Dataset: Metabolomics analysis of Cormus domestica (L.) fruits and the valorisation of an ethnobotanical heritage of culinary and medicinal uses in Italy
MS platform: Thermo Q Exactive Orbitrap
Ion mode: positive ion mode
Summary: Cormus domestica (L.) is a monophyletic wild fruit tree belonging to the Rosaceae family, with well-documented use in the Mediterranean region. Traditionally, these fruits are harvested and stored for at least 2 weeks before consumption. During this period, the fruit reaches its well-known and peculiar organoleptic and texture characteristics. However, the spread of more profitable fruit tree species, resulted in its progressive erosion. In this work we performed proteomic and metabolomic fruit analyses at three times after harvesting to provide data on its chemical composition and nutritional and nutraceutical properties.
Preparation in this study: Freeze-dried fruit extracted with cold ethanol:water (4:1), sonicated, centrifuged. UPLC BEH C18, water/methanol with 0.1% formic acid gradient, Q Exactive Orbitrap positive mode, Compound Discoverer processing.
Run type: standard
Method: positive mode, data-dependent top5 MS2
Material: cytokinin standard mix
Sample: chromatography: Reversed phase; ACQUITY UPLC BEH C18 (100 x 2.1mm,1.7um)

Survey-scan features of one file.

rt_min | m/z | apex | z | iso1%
6.62 | 227.175 | 1.2e5 | - | -
6.63 | 251.125 | 1.4e6 | - | -
6.63 | 327.178 | 1.3e6 | - | -
6.63 | 279.120 | 6.4e5 | - | -
6.63 | 299.147 | 5.3e5 | - | -
6.63 | 255.149 | 3.9e5 | - | -
6.63 | 246.170 | 2.7e5 | - | -
6.63 | 208.011 | 1.5e5 | - | -
6.63 | 131.950 | 1.5e5 | - | -
6.63 | 262.916 | 1.4e5 | - | -
6.63 | 228.232 | 1.2e5 | - | -
6.65 | 277.128 | 6.9e5 | - | -
6.65 | 274.201 | 2.3e5 | - | -
6.65 | 165.091 | 2.3e5 | - | -
6.66 | 469.277 | 6.5e5 | - | -
6.66 | 216.196 | 4.6e5 | - | -
6.66 | 116.990 | 2.0e5 | - | -
6.66 | 157.086 | 1.6e5 | - | -
6.66 | 184.090 | 1.3e5 | - | -
6.67 | 109.065 | 5.7e5 | - | -
6.67 | 269.136 | 5.6e5 | - | -
6.67 | 291.157 | 5.3e5 | - | -
6.67 | 175.133 | 3.2e5 | - | -
6.67 | 173.093 | 2.8e5 | - | -
6.67 | 159.016 | 1.6e5 | - | -
6.67 | 199.011 | 1.4e5 | - | -
6.67 | 201.073 | 1.4e5 | - | -
6.67 | 304.261 | 1.3e5 | - | -
6.67 | 247.130 | 1.3e5 | - | -
6.69 | 185.154 | 7.5e5 | - | -
6.69 | 167.143 | 7.3e5 | - | -
6.69 | 162.950 | 3.1e5 | - | -
6.69 | 198.149 | 2.7e5 | - | -
6.69 | 165.091 | 2.4e5 | - | -
6.69 | 216.159 | 2.1e5 | - | -
6.69 | 205.056 | 1.7e5 | - | -
6.70 | 219.026 | 4.5e5 | - | -
6.70 | 155.029 | 1.7e5 | - | -
6.70 | 231.084 | 1.7e5 | - | -
6.72 | 162.992 | 1.3e6 | - | -
6.72 | 183.099 | 3.0e5 | - | -
6.72 | 316.212 | 1.8e5 | - | -
6.72 | 311.146 | 1.4e5 | - | -
6.73 | 117.091 | 1.3e6 | - | -
6.73 | 309.227 | 6.1e5 | - | -
6.73 | 345.188 | 1.9e5 | - | -
6.73 | 135.102 | 1.3e5 | - | -
6.74 | 149.096 | 2.1e5 | - | -
6.74 | 157.047 | 1.6e5 | - | -
6.74 | 237.171 | 1.3e5 | - | -
6.76 | 279.157 | 1.2e6 | - | -
6.76 | 123.080 | 1.1e6 | - | -
6.76 | 127.075 | 3.4e5 | - | -
6.77 | 209.153 | 3.0e5 | - | -
6.77 | 127.050 | 1.6e5 | - | -
6.78 | 167.143 | 1.0e6 | - | -
6.78 | 185.154 | 9.8e5 | - | -
6.78 | 241.141 | 5.4e5 | - | -
6.78 | 202.180 | 1.9e5 | - | -
6.80 | 236.168 | 1.1e6 | - | -
6.80 | 211.130 | 4.8e5 | - | -
6.80 | 88.952 | 1.6e5 | - | -
6.80 | 104.071 | 1.5e5 | - | -
6.80 | 122.060 | 1.5e5 | - | -
6.80 | 132.065 | 1.4e5 | - | -
6.81 | 383.110 | 8.6e5 | - | -
6.81 | 345.154 | 8.2e5 | - | -
6.81 | 362.181 | 6.0e5 | - | -
6.81 | 269.099 | 5.8e5 | - | -
6.81 | 293.172 | 5.3e5 | - | -
6.81 | 137.096 | 5.3e5 | - | -
6.81 | 127.075 | 3.6e5 | - | -
6.81 | 414.269 | 1.7e5 | - | -
6.81 | 139.039 | 1.6e5 | - | -
6.81 | 121.966 | 1.6e5 | - | -
6.81 | 271.263 | 1.4e5 | - | -
6.82 | 295.152 | 7.2e5 | - | -
6.82 | 173.117 | 4.6e5 | - | -
6.82 | 267.195 | 4.5e5 | - | -
6.82 | 283.152 | 2.0e5 | - | -
6.82 | 154.044 | 1.3e5 | - | -
6.84 | 184.133 | 9.1e5 | - | -
6.84 | 206.115 | 8.5e5 | - | -
6.84 | 289.177 | 4.8e5 | - | -
6.84 | 152.969 | 1.3e5 | - | -
6.85 | 191.071 | 2.0e5 | - | -
6.85 | 228.232 | 1.5e5 | - | -
6.87 | 315.178 | 1.0e6 | - | -
6.87 | 241.029 | 7.3e5 | - | -
6.87 | 219.047 | 4.0e5 | - | -
6.87 | 113.096 | 1.9e5 | - | -
6.87 | 159.102 | 1.7e5 | - | -
6.87 | 118.982 | 1.7e5 | - | -
6.88 | 162.992 | 1.3e6 | - | -
6.88 | 299.110 | 4.8e5 | - | -
6.88 | 241.104 | 4.6e5 | - | -
6.88 | 293.196 | 2.3e5 | - | -
6.89 | 221.115 | 1.2e6 | - | -
6.89 | 212.107 | 3.1e5 | - | -
6.91 | 263.162 | 9.6e5 | - | -
6.91 | 331.217 | 8.6e5 | 1 | 30
6.91 | 223.169 | 7.9e5 | - | -
6.91 | 299.146 | 5.2e5 | - | -
6.91 | 153.054 | 1.6e5 | - | -
6.92 | 112.039 | 1.8e5 | - | -
6.92 | 155.143 | 1.5e5 | - | -
6.92 | 163.050 | 1.4e5 | - | -
6.92 | 239.149 | 1.4e5 | - | -
6.92 | 96.953 | 1.3e5 | - | -
6.93 | 179.104 | 4.4e5 | - | -
6.93 | 149.018 | 2.2e5 | - | -
6.93 | 162.907 | 1.4e5 | - | -
6.93 | 119.060 | 1.3e5 | - | -
6.93 | 133.065 | 1.2e5 | - | -
6.95 | 181.122 | 8.6e5 | - | -
6.95 | 203.104 | 4.8e5 | - | -
6.95 | 116.990 | 2.3e5 | - | -
6.95 | 167.067 | 1.6e5 | - | -
6.95 | 202.180 | 1.3e5 | - | -
6.96 | 174.149 | 1.8e5 | - | -
6.96 | 172.094 | 1.5e5 | - | -
6.97 | 216.159 | 4.0e5 | - | -
6.97 | 264.232 | 3.2e5 | - | -
6.97 | 118.982 | 1.8e5 | - | -
6.99 | 311.146 | 1.7e5 | - | -
6.99 | 176.914 | 1.5e5 | - | -
7.00 | 162.991 | 1.2e6 | - | -
7.00 | 253.141 | 1.1e6 | - | -
7.00 | 193.119 | 7.0e5 | - | -
7.00 | 274.201 | 3.5e5 | - | -
7.00 | 302.233 | 3.3e5 | - | -
7.00 | 260.186 | 1.5e5 | - | -
7.01 | 225.109 | 1.3e6 | - | -
7.01 | 231.159 | 3.8e5 | - | -
7.01 | 217.143 | 2.9e5 | - | -
7.01 | 141.127 | 2.0e5 | - | -
7.01 | 152.107 | 1.9e5 | - | -
7.03 | 191.104 | 6.5e5 | - | -
7.03 | 144.102 | 1.9e5 | - | -
7.03 | 304.261 | 1.7e5 | - | -
7.03 | 88.084 | 1.6e5 | - | -
7.03 | 128.019 | 1.6e5 | - | -
7.03 | 164.977 | 1.6e5 | - | -
7.03 | 136.062 | 1.5e5 | - | -
7.03 | 168.947 | 1.5e5 | - | -
7.04 | 145.122 | 1.4e6 | - | -
7.04 | 236.185 | 1.4e6 | - | -
7.04 | 266.196 | 9.2e5 | - | -
7.04 | 280.212 | 8.9e5 | - | -
7.04 | 313.062 | 8.5e5 | - | -
7.04 | 305.068 | 8.5e5 | - | -
7.04 | 149.081 | 6.8e5 | - | -
7.04 | 155.047 | 4.4e5 | - | -
7.04 | 181.050 | 2.4e5 | - | -
7.04 | 229.086 | 2.3e5 | - | -
7.04 | 155.070 | 2.2e5 | - | -
7.04 | 144.065 | 2.2e5 | - | -
7.04 | 107.028 | 2.1e5 | - | -
7.04 | 216.923 | 2.0e5 | - | -
7.04 | 287.162 | 2.0e5 | - | -
7.04 | 275.125 | 1.7e5 | - | -
7.04 | 154.956 | 1.7e5 | - | -
7.04 | 305.157 | 1.6e5 | - | -
7.05 | 98.984 | 1.5e6 | - | -
7.05 | 273.118 | 8.0e5 | - | -
7.05 | 248.185 | 6.1e5 | - | -
7.05 | 307.068 | 5.6e5 | - | -
7.05 | 173.977 | 4.9e5 | - | -
7.05 | 315.059 | 4.1e5 | - | -
7.05 | 97.101 | 4.1e5 | - | -
7.05 | 164.947 | 2.9e5 | - | -
7.05 | 329.157 | 2.6e5 | - | -
7.05 | 131.010 | 2.5e5 | - | -
7.05 | 249.045 | 2.2e5 | - | -
7.05 | 151.075 | 2.1e5 | - | -
7.05 | 255.073 | 2.1e5 | - | -
7.07 | 162.992 | 1.3e6 | - | -
7.07 | 211.109 | 1.2e6 | - | -
7.07 | 180.979 | 2.3e5 | - | -
7.07 | 239.149 | 1.8e5 | - | -
7.07 | 172.033 | 1.6e5 | - | -
7.07 | 236.907 | 1.6e5 | - | -
7.08 | 143.107 | 7.6e5 | - | -
7.08 | 219.135 | 4.1e5 | - | -
7.10 | 177.088 | 1.4e6 | - | -
7.10 | 223.169 | 3.4e5 | - | -
7.10 | 209.154 | 2.7e5 | - | -
7.10 | 206.190 | 2.5e5 | - | -
7.10 | 205.158 | 2.1e5 | - | -
7.11 | 233.115 | 5.9e5 | - | -
7.11 | 305.172 | 3.2e5 | - | -
7.11 | 321.167 | 2.1e5 | - | -
7.11 | 224.128 | 1.5e5 | - | -
7.12 | 211.130 | 6.7e5 | - | -
7.14 | 215.052 | 2.4e5 | - | -
7.14 | 118.982 | 1.7e5 | - | -
7.14 | 115.112 | 1.4e5 | - | -
7.15 | 184.090 | 1.6e5 | - | -
7.15 | 131.070 | 1.5e5 | - | -
7.15 | 119.089 | 1.4e5 | - | -
